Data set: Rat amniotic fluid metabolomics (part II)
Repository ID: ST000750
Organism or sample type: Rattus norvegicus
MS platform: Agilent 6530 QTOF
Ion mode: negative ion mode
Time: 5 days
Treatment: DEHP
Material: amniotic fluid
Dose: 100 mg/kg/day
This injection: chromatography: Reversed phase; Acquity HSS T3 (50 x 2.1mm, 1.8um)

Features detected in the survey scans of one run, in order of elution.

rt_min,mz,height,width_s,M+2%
29.45,173.929,2.1e3,5,-
29.46,102.933,3.6e3,12,-
29.46,287.836,1.2e3,55,-
29.48,102.953,2.6e3,12,-
29.48,260.904,1.1e3,6,-
29.50,482.872,1.1e3,7,-
29.51,259.873,1.4e3,8,-
29.54,215.871,9.6e2,20,-
29.55,165.898,1.3e3,5,-
29.56,249.846,9.5e2,4,-
29.58,138.892,9.9e2,5,-
29.60,222.845,9.7e2,5,-
29.63,158.892,1.2e3,41,-
29.65,174.871,9.6e2,3,-
29.67,190.906,9.6e2,13,-
29.70,138.897,1.2e3,5,-
29.70,287.838,1.2e3,4,-
29.77,246.888,1.0e3,11,-
29.78,102.953,2.7e3,6,-
29.79,249.843,1.1e3,10,-
29.83,259.873,1.1e3,12,-
29.90,160.840,1.0e3,4,-
29.91,260.901,1.4e3,24,-
29.93,162.930,9.6e2,4,-
29.95,189.910,9.2e2,7,-
